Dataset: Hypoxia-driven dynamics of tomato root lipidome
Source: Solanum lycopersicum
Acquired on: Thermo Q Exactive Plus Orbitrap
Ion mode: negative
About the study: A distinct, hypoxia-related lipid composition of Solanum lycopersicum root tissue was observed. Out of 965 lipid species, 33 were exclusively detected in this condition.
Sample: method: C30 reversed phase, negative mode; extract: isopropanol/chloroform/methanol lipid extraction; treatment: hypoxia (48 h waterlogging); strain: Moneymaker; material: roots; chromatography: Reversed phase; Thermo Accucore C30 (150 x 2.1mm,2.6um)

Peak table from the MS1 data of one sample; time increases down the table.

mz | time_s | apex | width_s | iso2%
313.0785 | 1594 | 1.2e5 | 6 | -
157.0107 | 1594 | 8.7e4 | 12 | -
165.0398 | 1594 | 7.8e4 | 6 | -
104.6402 | 1597 | 7.9e4 | 5 | -
683.6347 | 1599 | 3.9e5 | 6 | 14
112.9808 | 1600 | 1.6e5 | 11 | -
113.0228 | 1601 | 2.4e5 | 15 | -
112.9800 | 1601 | 1.9e5 | 11 | -
143.0702 | 1602 | 7.5e4 | 188 | -
134.8933 | 1603 | 4.7e5 | 6 | -
210.8482 | 1605 | 1.6e5 | 12 | -
239.0594 | 1605 | 8.0e4 | 8 | -
211.8500 | 1605 | 7.6e4 | 12 | -
214.8458 | 1605 | 6.7e4 | 12 | -
929.7451 | 1606 | 2.3e5 | 8 | -
219.8781 | 1608 | 3.5e5 | 9 | -
220.8769 | 1608 | 3.1e5 | 10 | -
216.8790 | 1608 | 3.1e5 | 9 | -
280.8982 | 1608 | 2.8e5 | 8 | -
224.8798 | 1608 | 2.1e5 | 9 | -
221.8783 | 1608 | 2.1e5 | 9 | -
218.8773 | 1608 | 1.9e5 | 9 | -
154.9725 | 1608 | 1.7e5 | 6 | -
146.9647 | 1608 | 1.6e5 | 10 | -
170.8323 | 1608 | 1.0e5 | 8 | -
184.8889 | 1608 | 1.0e5 | 10 | -
195.0243 | 1608 | 9.8e4 | 6 | -
156.8937 | 1608 | 8.5e4 | 9 | -
165.8363 | 1608 | 8.3e4 | 6 | -
264.9344 | 1608 | 8.3e4 | 6 | -
293.0491 | 1608 | 8.2e4 | 6 | -
144.0266 | 1608 | 8.0e4 | 6 | -
163.8392 | 1608 | 7.9e4 | 8 | -
241.8562 | 1608 | 7.8e4 | 10 | -
234.9234 | 1608 | 7.2e4 | 8 | -
196.8782 | 1608 | 6.9e4 | 10 | -
168.8352 | 1608 | 6.8e4 | 8 | -
186.8872 | 1608 | 6.7e4 | 8 | -
243.9528 | 1608 | 6.7e4 | 12 | -
112.9798 | 1611 | 1.8e5 | 3 | -
103.0386 | 1611 | 1.5e5 | 178 | -
929.7451 | 1613 | 2.7e5 | 6 | 22
113.0231 | 1615 | 2.7e5 | 8 | -
239.0594 | 1615 | 6.7e4 | 5 | -
258.9007 | 1617 | 2.1e5 | 7 | -
112.9802 | 1617 | 1.9e5 | 10 | -
336.8556 | 1617 | 1.3e5 | 7 | 44
118.9228 | 1617 | 1.3e5 | 6 | -
334.8547 | 1617 | 8.6e4 | 6 | -
200.8581 | 1617 | 8.2e4 | 13 | -
335.8559 | 1617 | 6.8e4 | 5 | -
723.6658 | 1617 | 6.4e4 | 6 | -
330.8569 | 1617 | 6.3e4 | 6 | -
135.8935 | 1617 | 6.3e4 | 13 | -
332.8548 | 1617 | 6.1e4 | 5 | -
333.8558 | 1618 | 1.0e5 | 6 | -
317.0058 | 1618 | 7.5e4 | 7 | -
158.9898 | 1619 | 1.2e5 | 112 | -
131.0337 | 1620 | 1.3e5 | 426 | -
219.8781 | 1623 | 3.7e5 | 7 | -
220.8770 | 1623 | 3.7e5 | 7 | -
929.7452 | 1623 | 3.2e5 | 5 | 25
216.8790 | 1623 | 3.2e5 | 7 | -
154.9725 | 1623 | 3.0e5 | 7 | -
149.9357 | 1623 | 2.8e5 | 42 | -
224.8798 | 1623 | 2.2e5 | 7 | -
221.8783 | 1623 | 2.1e5 | 7 | -
218.8773 | 1623 | 1.9e5 | 7 | -
195.0243 | 1623 | 1.7e5 | 6 | -
190.8875 | 1623 | 1.7e5 | 7 | -
170.8323 | 1623 | 1.5e5 | 6 | -
264.9343 | 1623 | 1.5e5 | 5 | -
162.8923 | 1623 | 1.3e5 | 14 | -
187.8880 | 1623 | 1.2e5 | 7 | -
188.8870 | 1623 | 1.1e5 | 8 | -
184.8889 | 1623 | 1.1e5 | 6 | -
241.8562 | 1623 | 1.1e5 | 7 | -
165.8363 | 1623 | 1.0e5 | 5 | -
146.9225 | 1623 | 9.8e4 | 18 | -
163.8393 | 1623 | 9.7e4 | 5 | -
168.8352 | 1623 | 9.4e4 | 6 | -
196.8782 | 1623 | 9.2e4 | 6 | -
160.8916 | 1623 | 8.8e4 | 13 | -
159.8928 | 1623 | 8.6e4 | 12 | -
129.9745 | 1623 | 8.4e4 | 7 | -
192.8896 | 1623 | 7.3e4 | 7 | -
194.8774 | 1623 | 7.1e4 | 5 | -
172.8292 | 1623 | 6.4e4 | 7 | -
293.0491 | 1623 | 6.4e4 | 6 | -
186.8872 | 1623 | 5.9e4 | 8 | -
239.0594 | 1625 | 1.4e5 | 5 | -
313.0785 | 1625 | 1.1e5 | 5 | -
189.8882 | 1625 | 6.8e4 | 14 | -
165.0399 | 1625 | 6.7e4 | 5 | -
112.9456 | 1630 | 1.8e5 | 8 | -
112.9802 | 1631 | 2.3e5 | 31 | -
138.0184 | 1631 | 1.6e5 | 143 | -
330.8569 | 1631 | 8.0e4 | 12 | -
212.8490 | 1632 | 2.3e5 | 28 | -
209.8492 | 1632 | 1.6e5 | 14 | -
206.8501 | 1632 | 1.4e5 | 14 | -
208.8481 | 1632 | 1.3e5 | 13 | -
336.8556 | 1632 | 1.1e5 | 13 | 43
214.8458 | 1632 | 9.1e4 | 14 | -
334.8545 | 1632 | 8.3e4 | 6 | -
211.8501 | 1632 | 8.1e4 | 21 | -
333.8557 | 1632 | 7.6e4 | 6 | -
190.8585 | 1633 | 6.5e4 | 13 | -
239.0594 | 1634 | 1.1e5 | 5 | -
313.0786 | 1634 | 8.1e4 | 5 | -
112.9905 | 1634 | 6.5e4 | 18 | -
943.7606 | 1637 | 2.6e5 | 5 | 27
154.9725 | 1637 | 2.3e5 | 7 | -
113.0230 | 1637 | 2.3e5 | 12 | -
146.9224 | 1637 | 1.1e5 | 8 | -
129.9745 | 1637 | 8.4e4 | 6 | -
264.9344 | 1637 | 6.7e4 | 6 | -
243.8533 | 1637 | 6.2e4 | 12 | -
294.9502 | 1638 | 3.9e5 | 7 | -
280.8982 | 1638 | 2.9e5 | 8 | -
146.9647 | 1638 | 1.8e5 | 7 | -
319.8726 | 1638 | 1.2e5 | 14 | -
384.9352 | 1638 | 1.1e5 | 6 | -
234.9235 | 1638 | 8.5e4 | 14 | -
144.0266 | 1638 | 8.1e4 | 7 | -
214.9087 | 1638 | 6.1e4 | 12 | -
243.9528 | 1639 | 8.6e4 | 14 | -
317.0057 | 1639 | 7.6e4 | 5 | -
134.8936 | 1641 | 3.2e5 | 3 | -
113.0226 | 1644 | 2.0e5 | 3 | -
943.7607 | 1645 | 4.4e5 | 5 | 24
150.8884 | 1648 | 6.1e4 | 27 | -
100.9321 | 1648 | 4.4e5 | 5 | -
134.8934 | 1650 | 4.3e5 | 11 | -
146.9647 | 1653 | 1.2e5 | 11 | -
264.9344 | 1653 | 7.3e4 | 17 | -
146.9225 | 1654 | 7.2e4 | 7 | -
113.0222 | 1655 | 1.6e5 | 6 | -
239.0595 | 1656 | 8.4e4 | 6 | -
959.7843 | 1656 | 6.0e4 | 4 | -
313.0786 | 1656 | 5.9e4 | 6 | -
112.9802 | 1657 | 2.0e5 | 23 | -
113.0226 | 1657 | 2.5e5 | 9 | -
134.8933 | 1658 | 4.4e5 | 15 | -
112.9805 | 1658 | 2.3e5 | 22 | -
149.9357 | 1660 | 2.1e5 | 75 | -
317.0057 | 1660 | 8.7e4 | 10 | -
280.8982 | 1661 | 3.5e5 | 17 | -
112.9448 | 1661 | 1.8e5 | 15 | -
163.8392 | 1661 | 7.9e4 | 11 | -
243.8533 | 1661 | 7.6e4 | 18 | -
983.7918 | 1663 | 2.2e5 | 7 | 30
384.9352 | 1663 | 1.9e5 | 10 | -
112.9808 | 1663 | 1.9e5 | 8 | -
165.8363 | 1663 | 8.1e4 | 18 | -
146.9224 | 1664 | 7.0e4 | 11 | -
113.0240 | 1665 | 1.3e5 | 4 | -
112.9799 | 1669 | 2.1e5 | 4 | -
983.7916 | 1672 | 1.7e5 | 6 | -
215.0092 | 1673 | 7.8e4 | 264 | -
113.0229 | 1679 | 2.4e5 | 9 | -
997.8076 | 1679 | 1.2e5 | 4 | 25
129.0544 | 1679 | 8.9e4 | 533 | -
112.9457 | 1683 | 2.1e5 | 26 | -
985.8077 | 1685 | 1.3e5 | 5 | 27
753.7130 | 1689 | 4.9e5 | 7 | 16
280.8983 | 1689 | 4.1e5 | 82 | -
112.9445 | 1689 | 1.7e5 | 21 | -
879.7450 | 1693 | 6.6e4 | 5 | -
180.9721 | 1694 | 4.6e5 | 51 | -
146.9647 | 1694 | 2.4e5 | 20 | -
224.8798 | 1694 | 2.2e5 | 65 | -
218.8774 | 1694 | 2.0e5 | 64 | -
221.8783 | 1694 | 1.9e5 | 64 | -
293.0491 | 1694 | 1.3e5 | 13 | -
187.8879 | 1694 | 1.2e5 | 16 | -
264.9344 | 1694 | 1.2e5 | 15 | -
188.8870 | 1694 | 1.1e5 | 56 | -
184.8889 | 1694 | 9.1e4 | 76 | -
192.8896 | 1694 | 7.0e4 | 18 | -
243.9528 | 1696 | 1.3e5 | 91 | -
160.8916 | 1696 | 9.4e4 | 106 | -
186.8872 | 1696 | 6.1e4 | 43 | -
116.9194 | 1697 | 2.9e5 | 102 | -
113.0227 | 1697 | 2.3e5 | 24 | -
158.9898 | 1697 | 9.6e4 | 480 | -
999.8232 | 1700 | 6.0e4 | 6 | -
767.7285 | 1702 | 1.5e5 | 7 | -
112.9801 | 1703 | 2.2e5 | 40 | -
145.0494 | 1710 | 2.6e5 | 201 | -
112.9806 | 1710 | 2.2e5 | 37 | -
319.8726 | 1710 | 2.0e5 | 128 | -
321.8696 | 1711 | 7.9e4 | 122 | -
134.8934 | 1712 | 4.3e5 | 20 | -
113.0232 | 1712 | 2.3e5 | 5 | -
246.8523 | 1712 | 9.7e4 | 136 | -
127.0387 | 1712 | 6.7e4 | 355 | -
781.7446 | 1715 | 1.3e5 | 6 | -
250.9645 | 1715 | 6.6e4 | 91 | -
112.9802 | 1718 | 2.2e5 | 18 | -
168.8352 | 1720 | 1.3e5 | 21 | -
172.8292 | 1720 | 9.8e4 | 47 | -
196.8782 | 1720 | 7.3e4 | 159 | -
195.0243 | 1722 | 2.2e5 | 89 | -
285.0316 | 1723 | 1.5e5 | 130 | -
112.9801 | 1725 | 2.2e5 | 25 | -
268.8757 | 1726 | 8.0e4 | 118 | -
795.7600 | 1727 | 4.3e5 | 6 | 15
241.8562 | 1727 | 2.6e5 | 69 | -
234.9235 | 1727 | 2.0e5 | 103 | -
189.8882 | 1727 | 7.2e4 | 73 | -
236.9207 | 1727 | 6.9e4 | 89 | -
154.9725 | 1729 | 2.9e5 | 102 | -
146.9648 | 1729 | 2.6e5 | 39 | -
165.8363 | 1729 | 2.1e5 | 18 | -
163.8392 | 1729 | 2.0e5 | 21 | -
170.8323 | 1729 | 2.0e5 | 75 | -
190.8585 | 1729 | 1.8e5 | 50 | -
243.8533 | 1729 | 1.7e5 | 49 | -
144.0266 | 1729 | 1.4e5 | 31 | -
170.9432 | 1729 | 1.3e5 | 19 | -
192.8558 | 1729 | 9.8e4 | 23 | -
129.9745 | 1729 | 9.2e4 | 21 | -
295.9503 | 1729 | 8.6e4 | 74 | -
175.9803 | 1729 | 7.8e4 | 30 | -
103.9750 | 1729 | 6.1e4 | 19 | -
455.8476 | 1729 | 6.0e4 | 101 | -
113.0227 | 1732 | 2.3e5 | 19 | -
112.9449 | 1736 | 2.1e5 | 18 | -
162.0186 | 1738 | 1.1e5 | 794 | -
212.8449 | 1738 | 6.8e4 | 32 | -
348.8857 | 1740 | 9.7e4 | 99 | -
113.0231 | 1741 | 2.4e5 | 17 | -
112.9802 | 1741 | 2.4e5 | 21 | -
248.8492 | 1741 | 9.6e4 | 129 | -
397.8887 | 1741 | 8.3e4 | 117 | -
520.9098 | 1747 | 8.8e4 | 65 | -
823.7910 | 1750 | 1.3e5 | 4 | -
227.9814 | 1754 | 2.4e5 | 633 | -
112.9800 | 1756 | 2.4e5 | 22 | -
150.8884 | 1756 | 7.2e4 | 31 | -
112.9461 | 1758 | 1.8e5 | 22 | -
112.9450 | 1767 | 1.9e5 | 39 | -
258.8756 | 1767 | 8.9e4 | 248 | -
150.8884 | 1767 | 7.3e4 | 14 | -
851.8221 | 1771 | 9.3e4 | 6 | -
138.0184 | 1776 | 1.8e5 | 141 | -
112.9803 | 1778 | 2.0e5 | 17 | -
288.8649 | 1782 | 3.8e5 | 618 | -
112.9803 | 1782 | 1.9e5 | 28 | -
138.0184 | 1787 | 1.7e5 | 6 | -
433.3687 | 1789 | 9.6e4 | 190 | -
256.8749 | 1790 | 6.4e4 | 130 | -
113.0230 | 1794 | 2.2e5 | 18 | -
112.9802 | 1797 | 2.1e5 | 29 | -
252.8769 | 1797 | 6.0e4 | 225 | -
289.8663 | 1803 | 2.4e5 | 616 | -
112.9459 | 1808 | 1.8e5 | 13 | -
176.8582 | 1810 | 1.0e5 | 115 | -
214.8509 | 1811 | 4.7e5 | 128 | -
113.0227 | 1811 | 2.5e5 | 40 | -
214.8459 | 1813 | 3.7e5 | 128 | -
180.8587 | 1813 | 2.2e5 | 111 | -
103.0386 | 1813 | 1.7e5 | 182 | -
174.8600 | 1813 | 1.6e5 | 107 | -
216.8480 | 1813 | 1.5e5 | 119 | -
211.8456 | 1813 | 1.1e5 | 115 | -
182.8606 | 1813 | 9.8e4 | 116 | -
182.8559 | 1813 | 7.4e4 | 124 | -
143.0702 | 1813 | 7.1e4 | 458 | -
177.8591 | 1815 | 1.6e5 | 124 | -
113.0238 | 1815 | 1.5e5 | 22 | -
119.9456 | 1815 | 6.0e4 | 70 | -
196.8539 | 1816 | 5.9e4 | 108 | -
112.9806 | 1817 | 2.0e5 | 30 | -
211.8502 | 1825 | 3.9e5 | 117 | -
178.8581 | 1825 | 1.7e5 | 122 | -
213.8465 | 1825 | 1.4e5 | 127 | -
179.8594 | 1825 | 9.7e4 | 98 | -
121.0281 | 1826 | 1.8e5 | 664 | -
299.9191 | 1828 | 1.5e5 | 278 | -
181.8367 | 1829 | 1.2e5 | 82 | -
243.7550 | 1831 | 6.0e4 | 74 | -
241.7577 | 1832 | 8.5e4 | 78 | -
112.9448 | 1834 | 1.9e5 | 15 | -
193.8148 | 1835 | 9.5e4 | 65 | -
160.8408 | 1835 | 6.9e4 | 67 | -
367.9064 | 1835 | 6.9e4 | 119 | -
201.8014 | 1837 | 1.9e5 | 71 | -
179.8396 | 1837 | 1.3e5 | 85 | -
112.9802 | 1838 | 1.9e5 | 30 | -
232.9863 | 1840 | 1.2e5 | 327 | -
165.0183 | 1840 | 7.2e4 | 173 | -
275.8241 | 1845 | 2.3e5 | 78 | -
137.0232 | 1845 | 9.2e4 | 675 | -
112.9461 | 1846 | 1.6e5 | 8 | -
113.0232 | 1848 | 2.4e5 | 15 | -
112.9803 | 1849 | 2.2e5 | 35 | -
255.8761 | 1849 | 6.1e4 | 130 | -
273.8273 | 1855 | 2.6e5 | 83 | -
323.8111 | 1857 | 9.5e4 | 76 | -
277.8212 | 1860 | 8.4e4 | 65 | -
112.9450 | 1863 | 1.8e5 | 18 | -
113.0241 | 1866 | 1.3e5 | 12 | -
321.8141 | 1873 | 3.1e5 | 156 | -
113.0239 | 1875 | 1.3e5 | 6 | -
134.9204 | 1875 | 7.6e4 | 6 | -
287.8661 | 1878 | 3.8e5 | 614 | -
286.8653 | 1878 | 2.2e5 | 599 | -
292.8678 | 1879 | 2.4e5 | 615 | -
112.9804 | 1879 | 2.1e5 | 41 | -
138.0184 | 1884 | 1.8e5 | 101 | -
113.0238 | 1884 | 1.6e5 | 11 | -
112.9805 | 1886 | 2.1e5 | 29 | -
160.8914 | 1886 | 7.3e4 | 9 | -
137.0344 | 1886 | 6.8e4 | 262 | -
112.9457 | 1887 | 2.0e5 | 13 | -
284.8670 | 1896 | 3.6e5 | 617 | -
133.9223 | 1896 | 2.8e5 | 59 | -
149.9357 | 1899 | 9.3e4 | 42 | -
113.0227 | 1901 | 2.2e5 | 15 | -
160.8915 | 1901 | 8.4e4 | 29 | -
134.9205 | 1901 | 7.9e4 | 18 | -
455.8476 | 1901 | 6.4e4 | 44 | -
246.8236 | 1901 | 6.0e4 | 70 | -
216.8533 | 1902 | 8.7e4 | 28 | -
113.9248 | 1904 | 3.1e5 | 56 | -
397.8887 | 1906 | 7.8e4 | 38 | -
102.9304 | 1906 | 5.9e4 | 56 | -
118.9228 | 1907 | 4.1e5 | 34 | -
113.9248 | 1908 | 3.3e5 | 22 | -
214.9087 | 1908 | 1.2e5 | 218 | -
114.9327 | 1910 | 3.5e5 | 83 | -
113.0238 | 1910 | 1.7e5 | 9 | -
112.9460 | 1910 | 1.7e5 | 7 | -
192.9281 | 1911 | 2.0e5 | 45 | -
194.9236 | 1911 | 8.3e4 | 30 | -
101.9226 | 1911 | 7.7e4 | 73 | -
112.9450 | 1913 | 2.1e5 | 16 | -
112.9802 | 1913 | 2.1e5 | 38 | -
134.9205 | 1913 | 7.6e4 | 16 | -
113.0225 | 1914 | 2.1e5 | 6 | -
194.0815 | 1914 | 1.8e5 | 799 | -
112.9806 | 1920 | 2.0e5 | 34 | -
138.0184 | 1922 | 1.7e5 | 56 | -
160.8915 | 1923 | 6.0e4 | 21 | -
118.9231 | 1924 | 3.8e5 | 14 | -
113.0235 | 1924 | 2.1e5 | 21 | -
335.8560 | 1924 | 1.7e5 | 176 | -
319.8171 | 1928 | 3.1e5 | 168 | -
134.9204 | 1928 | 9.8e4 | 10 | -
397.8332 | 1928 | 6.2e4 | 63 | -
112.9802 | 1929 | 2.3e5 | 21 | -
158.9674 | 1929 | 6.9e4 | 30 | -
113.9248 | 1935 | 3.4e5 | 17 | -
317.0057 | 1935 | 2.3e5 | 455 | -
117.9236 | 1935 | 6.5e4 | 80 | -
158.9810 | 1935 | 6.1e4 | 43 | -
210.9158 | 1937 | 1.9e5 | 292 | -
112.9803 | 1938 | 2.0e5 | 28 | -
443.8233 | 1938 | 6.1e4 | 46 | -
118.9231 | 1943 | 4.4e5 | 15 | -
338.8576 | 1943 | 1.5e5 | 163 | -
348.8857 | 1943 | 1.3e5 | 293 | -
142.9278 | 1945 | 3.0e5 | 285 | -
113.0224 | 1945 | 2.2e5 | 22 | -
118.9351 | 1945 | 1.2e5 | 118 | -
146.9265 | 1945 | 8.3e4 | 113 | -
118.9315 | 1945 | 7.0e4 | 115 | -
336.8555 | 1946 | 4.0e5 | 161 | -
134.9205 | 1946 | 8.6e4 | 28 | -
117.9236 | 1946 | 6.9e4 | 25 | -
161.9175 | 1946 | 6.5e4 | 155 | -
102.9305 | 1946 | 6.4e4 | 37 | -
113.9248 | 1948 | 3.8e5 | 10 | -
136.8904 | 1948 | 3.7e5 | 285 | -
101.9323 | 1948 | 2.6e5 | 165 | -
132.8989 | 1948 | 7.5e4 | 81 | -
100.9245 | 1950 | 2.6e5 | 291 | -
200.8581 | 1950 | 1.8e5 | 48 | -
258.9007 | 1954 | 4.5e5 | 87 | -
133.9223 | 1954 | 3.6e5 | 149 | -
333.8559 | 1954 | 2.4e5 | 151 | -
117.9177 | 1954 | 2.3e5 | 280 | -
112.9451 | 1954 | 2.0e5 | 35 | -
146.9205 | 1954 | 1.7e5 | 252 | -
150.8884 | 1954 | 1.3e5 | 282 | -
226.9630 | 1954 | 1.0e5 | 96 | -
337.8560 | 1954 | 6.5e4 | 10 | -
213.9101 | 1956 | 4.1e5 | 279 | -
334.8547 | 1956 | 2.6e5 | 167 | -
330.8569 | 1956 | 2.3e5 | 118 | -
280.8983 | 1956 | 2.2e5 | 298 | -
112.9802 | 1956 | 2.2e5 | 21 | -
131.9143 | 1956 | 1.8e5 | 274 | -
130.9277 | 1956 | 1.7e5 | 103 | -
332.8549 | 1956 | 1.5e5 | 118 | -
135.8935 | 1956 | 1.4e5 | 203 | -
259.9005 | 1956 | 1.0e5 | 48 | -
274.8958 | 1956 | 9.3e4 | 48 | -
